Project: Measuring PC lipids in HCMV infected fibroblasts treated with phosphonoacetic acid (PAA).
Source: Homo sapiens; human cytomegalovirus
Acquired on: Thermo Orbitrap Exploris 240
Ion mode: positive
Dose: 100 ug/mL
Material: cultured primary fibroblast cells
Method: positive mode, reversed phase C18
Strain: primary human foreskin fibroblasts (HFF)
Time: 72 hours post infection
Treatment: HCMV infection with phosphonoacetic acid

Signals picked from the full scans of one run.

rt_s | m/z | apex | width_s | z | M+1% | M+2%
583 | 923.7289 | 2.8e5 | 27 | - | - | -
583 | 885.7137 | 9.6e4 | 7 | - | - | -
584 | 857.7185 | 1.4e5 | 25 | - | - | -
584 | 906.7300 | 9.0e4 | 11 | - | - | -
584 | 238.1672 | 8.5e4 | 12 | - | - | -
585 | 660.6650 | 5.0e5 | 6 | 1 | 53 | -
585 | 779.7960 | 4.5e5 | 5 | 1 | 49 | -
585 | 700.6574 | 3.8e5 | 5 | 1 | 57 | 30
585 | 737.7497 | 2.3e5 | 4 | 1 | 57 | -
585 | 765.7805 | 2.0e5 | 4 | 1 | 66 | -
585 | 751.7648 | 1.6e5 | 4 | 1 | 71 | -
585 | 813.5449 | 7.6e4 | 11 | - | - | -
585 | 626.2821 | 7.4e4 | 7 | - | - | -
585 | 815.6360 | 6.5e4 | 7 | - | - | -
585 | 476.9062 | 6.3e4 | 16 | - | - | -
586 | 1056.6823 | 7.9e4 | 8 | - | - | -
586 | 488.8723 | 7.7e4 | 39 | - | - | -
586 | 210.1851 | 6.4e4 | 10 | - | - | -
586 | 561.4345 | 6.1e4 | 10 | - | - | -
587 | 949.7446 | 1.3e5 | 14 | - | - | -
588 | 239.2249 | 1.0e5 | 23 | - | - | -
589 | 882.7267 | 6.5e4 | 11 | - | - | -
589 | 251.1641 | 6.4e4 | 12 | - | - | -
590 | 948.7413 | 1.9e5 | 21 | - | - | -
590 | 592.4571 | 1.2e5 | 11 | - | - | -
590 | 278.2454 | 6.4e4 | 19 | - | - | -
590 | 244.2270 | 6.3e4 | 11 | - | - | -
591 | 1055.2974 | 7.2e5 | 5 | 1 | 84 | 51
591 | 1054.2965 | 6.6e5 | 5 | - | - | -
591 | 628.6026 | 1.3e5 | 7 | - | - | -
591 | 698.6288 | 1.2e5 | 6 | - | - | -
591 | 217.1071 | 8.2e4 | 14 | - | - | -
591 | 497.3813 | 6.5e4 | 31 | - | - | -
592 | 974.7572 | 7.1e4 | 28 | - | - | -
592 | 821.1898 | 7.0e4 | 38 | - | - | -
592 | 485.4675 | 6.9e4 | 12 | - | - | -
592 | 864.6257 | 6.3e4 | 22 | - | - | -
593 | 696.6493 | 1.9e5 | 7 | - | - | -
593 | 1373.9491 | 1.2e5 | 5 | - | - | -
593 | 661.6164 | 1.1e5 | 29 | - | - | -
593 | 1417.9145 | 8.8e4 | 11 | 1 | 77 | -
593 | 703.5747 | 7.6e4 | 9 | - | - | -
593 | 453.4780 | 6.6e4 | 24 | - | - | -
593 | 668.6935 | 6.3e4 | 35 | - | - | -
594 | 1390.9743 | 2.6e5 | 9 | 1 | 76 | 37
594 | 1395.9286 | 1.4e5 | 10 | 1 | 79 | -
594 | 886.7251 | 9.4e4 | 25 | - | - | -
594 | 780.7441 | 8.9e4 | 5 | - | - | -
594 | 781.7475 | 8.8e4 | 5 | - | - | -
594 | 438.3786 | 8.1e4 | 29 | - | - | -
594 | 762.5280 | 7.8e4 | 28 | - | - | -
594 | 738.6980 | 7.2e4 | 5 | - | - | -
594 | 533.4392 | 6.8e4 | 6 | - | - | -
594 | 624.8467 | 6.6e4 | 35 | - | - | -
595 | 647.4585 | 8.3e5 | 6 | 1 | 51 | 12
595 | 662.6808 | 9.4e4 | 5 | - | - | -
595 | 716.6762 | 6.3e4 | 17 | - | - | -
596 | 967.8195 | 1.0e5 | 10 | - | - | -
596 | 912.7411 | 1.0e5 | 21 | - | - | -
597 | 925.7442 | 1.6e5 | 24 | - | - | -
597 | 515.8908 | 8.5e4 | 21 | - | - | -
597 | 318.2445 | 6.9e4 | 25 | - | - | -
597 | 1000.7730 | 6.4e4 | 5 | - | - | -
597 | 695.7215 | 6.3e4 | 8 | - | - | -
597 | 719.4362 | 6.2e4 | 14 | - | - | -
598 | 784.5839 | 7.7e4 | 12 | - | - | -
598 | 517.4464 | 7.5e4 | 11 | - | - | -
598 | 762.2189 | 7.3e4 | 19 | - | - | -
598 | 560.8711 | 7.2e4 | 35 | - | - | -
598 | 544.1377 | 6.9e4 | 48 | - | - | -
598 | 558.4517 | 6.5e4 | 17 | - | - | -
598 | 205.0859 | 6.3e4 | 8 | - | - | -
599 | 1416.9901 | 1.7e5 | 10 | 1 | 105 | -
599 | 614.4834 | 8.5e4 | 16 | - | - | -
599 | 907.2606 | 8.5e4 | 18 | - | - | -
599 | 562.4015 | 8.4e4 | 43 | - | - | -
600 | 722.6655 | 1.8e5 | 5 | 1 | 61 | -
600 | 806.7595 | 1.6e5 | 5 | - | - | -
600 | 764.7122 | 9.9e4 | 6 | - | - | -
600 | 510.0519 | 6.2e4 | 8 | - | - | -
601 | 819.5167 | 3.4e5 | 22 | - | - | -
601 | 924.7403 | 2.5e5 | 35 | - | - | -
601 | 626.2821 | 9.0e4 | 10 | - | - | -
601 | 1440.9906 | 8.0e4 | 8 | 1 | 107 | -
601 | 882.7289 | 7.7e4 | 13 | - | - | -
601 | 834.6166 | 7.3e4 | 8 | - | - | -
602 | 1421.9452 | 9.9e4 | 18 | 1 | 88 | -
602 | 520.4357 | 7.0e4 | 19 | - | - | -
602 | 491.3930 | 7.0e4 | 14 | - | - | -
602 | 1445.9438 | 6.1e4 | 7 | - | - | -
602 | 660.6141 | 1.8e5 | 46 | - | - | -
602 | 951.7603 | 1.2e5 | 18 | - | - | -
602 | 251.1641 | 7.5e4 | 15 | - | - | -
602 | 306.2904 | 7.2e4 | 13 | - | - | -
602 | 1443.9315 | 7.0e4 | 11 | - | - | -
603 | 1404.9893 | 1.1e5 | 7 | 1 | 54 | -
603 | 443.2193 | 6.5e4 | 12 | - | - | -
604 | 665.5692 | 8.8e4 | 39 | - | - | -
605 | 950.7565 | 1.9e5 | 22 | - | - | -
606 | 1392.9867 | 2.3e5 | 7 | 1 | 59 | -
606 | 1443.0066 | 1.8e5 | 12 | 1 | 69 | -
606 | 213.2043 | 6.6e4 | 6 | - | - | -
607 | 913.7454 | 7.3e4 | 23 | - | - | -
608 | 561.4343 | 7.8e4 | 11 | - | - | -
608 | 674.6301 | 6.6e4 | 27 | - | - | -
609 | 1128.3152 | 5.8e5 | 5 | 1 | 109 | 107
609 | 1397.9459 | 1.2e5 | 6 | 1 | 75 | -
609 | 1448.9619 | 1.2e5 | 11 | - | - | -
610 | 604.6023 | 9.9e4 | 4 | - | - | -
610 | 531.4622 | 6.7e4 | 32 | - | - | -
611 | 1431.0047 | 8.3e4 | 6 | - | - | -
611 | 1394.9970 | 7.3e4 | 9 | - | - | -
612 | 630.6182 | 5.9e5 | 6 | 1 | 56 | -
612 | 927.7602 | 3.8e5 | 20 | - | - | -
612 | 1467.9259 | 1.9e5 | 10 | 1 | 78 | 58
612 | 680.7027 | 8.4e4 | 27 | - | - | -
612 | 875.7292 | 7.8e4 | 21 | - | - | -
612 | 594.6010 | 7.7e4 | 15 | - | - | -
612 | 533.4392 | 6.4e4 | 13 | - | - | -
613 | 1419.0055 | 8.1e5 | 10 | 1 | 87 | 47
613 | 1445.9432 | 3.0e5 | 9 | 1 | 91 | 63
613 | 821.5209 | 8.1e4 | 19 | - | - | -
613 | 306.2903 | 7.5e4 | 7 | - | - | -
614 | 1423.9609 | 5.7e5 | 8 | 1 | 78 | 39
614 | 1401.9794 | 2.8e5 | 10 | 1 | 79 | 39
614 | 949.7438 | 8.7e4 | 13 | - | - | -
615 | 575.5034 | 8.2e4 | 8 | - | - | -
615 | 510.0522 | 7.3e4 | 30 | - | - | -
616 | 926.7566 | 6.1e5 | 24 | - | - | -
616 | 564.4257 | 1.1e5 | 133 | - | - | -
616 | 850.6099 | 6.9e4 | 20 | - | - | -
617 | 858.7304 | 1.1e5 | 20 | - | - | -
617 | 976.7721 | 9.9e4 | 24 | - | - | -
617 | 953.7754 | 9.3e4 | 27 | - | - | -
617 | 1474.9814 | 8.4e4 | 13 | - | - | -
617 | 969.8357 | 7.8e4 | 10 | - | - | -
617 | 614.4833 | 6.3e4 | 9 | - | - | -
618 | 549.2406 | 1.4e5 | 32 | - | - | -
618 | 1469.0211 | 1.2e5 | 13 | 1 | 121 | -
618 | 698.6651 | 9.1e4 | 5 | - | - | -
618 | 324.2468 | 7.4e4 | 21 | - | - | -
619 | 780.7439 | 7.8e4 | 7 | - | - | -
619 | 624.8464 | 7.6e4 | 16 | - | - | -
619 | 1002.7876 | 7.6e4 | 20 | - | - | -
619 | 884.7456 | 6.7e4 | 13 | - | - | -
619 | 558.4514 | 6.6e4 | 38 | - | - | -
620 | 1493.9425 | 1.3e5 | 10 | 1 | 89 | -
620 | 767.7319 | 1.0e5 | 5 | - | - | -
620 | 445.1196 | 6.3e4 | 8 | - | - | -
621 | 1445.0209 | 5.3e5 | 11 | 1 | 94 | -
621 | 1449.9759 | 3.2e5 | 13 | 1 | 82 | -
621 | 724.6812 | 2.3e5 | 7 | 1 | 72 | -
621 | 1427.9967 | 1.8e5 | 7 | 1 | 77 | 37
621 | 808.7750 | 1.3e5 | 8 | 1 | 77 | -
621 | 729.6368 | 1.3e5 | 4 | 1 | 57 | -
621 | 766.7286 | 1.1e5 | 8 | - | - | -
621 | 1452.9946 | 8.4e4 | 7 | - | - | -
622 | 1471.9581 | 1.3e5 | 14 | 1 | 122 | -
622 | 298.2112 | 6.4e4 | 16 | - | - | -
623 | 226.1995 | 1.1e5 | 40 | - | - | -
623 | 577.4208 | 1.0e5 | 63 | - | - | -
623 | 559.4934 | 7.9e4 | 61 | - | - | -
623 | 547.4184 | 7.5e4 | 41 | - | - | -
623 | 394.3463 | 6.7e4 | 45 | - | - | -
623 | 278.2453 | 6.6e4 | 28 | - | - | -
624 | 1433.0211 | 1.6e5 | 10 | 1 | 90 | -
624 | 468.3887 | 6.3e4 | 11 | - | - | -
625 | 952.7719 | 1.5e5 | 25 | - | - | -
625 | 1437.9778 | 1.2e5 | 8 | 1 | 71 | -
625 | 1395.0067 | 8.4e4 | 5 | - | - | -
625 | 712.4862 | 7.4e4 | 5 | - | - | -
625 | 210.1853 | 6.2e4 | 14 | - | - | -
626 | 755.6520 | 9.4e4 | 4 | - | - | -
626 | 834.7909 | 8.9e4 | 4 | - | - | -
626 | 1459.9580 | 8.2e4 | 8 | - | - | -
626 | 556.4417 | 8.2e4 | 34 | - | - | -
626 | 205.0859 | 8.0e4 | 6 | - | - | -
626 | 512.4152 | 7.7e4 | 9 | - | - | -
627 | 1202.3337 | 6.1e5 | 4 | 1 | 100 | 102
627 | 750.6977 | 1.6e5 | 5 | - | - | -
627 | 1476.9947 | 1.5e5 | 15 | - | - | -
627 | 467.3825 | 7.7e4 | 67 | - | - | -
628 | 300.0722 | 7.1e4 | 23 | - | - | -
628 | 211.1935 | 6.5e4 | 18 | - | - | -
628 | 497.3816 | 6.2e4 | 9 | - | - | -
629 | 1471.0365 | 2.6e5 | 12 | 1 | 79 | -
629 | 369.3516 | 8.7e4 | 10 | - | - | -
629 | 556.2544 | 8.4e4 | 9 | - | - | -
629 | 907.2604 | 7.9e4 | 27 | - | - | -
629 | 1498.9789 | 7.8e4 | 27 | - | - | -
629 | 520.4358 | 7.6e4 | 28 | - | - | -
629 | 531.4623 | 7.0e4 | 4 | - | - | -
629 | 573.8491 | 6.7e4 | 5 | - | - | -
629 | 1421.0204 | 2.8e5 | 11 | 1 | 72 | 40
629 | 467.4934 | 6.2e4 | 20 | - | - | -
630 | 812.6541 | 2.2e5 | 5 | 1 | 55 | -
630 | 570.4572 | 8.6e4 | 112 | - | - | -
630 | 1459.0372 | 7.4e4 | 12 | - | - | -
630 | 213.2042 | 6.8e4 | 13 | - | - | -
630 | 574.4464 | 6.4e4 | 6 | - | - | -
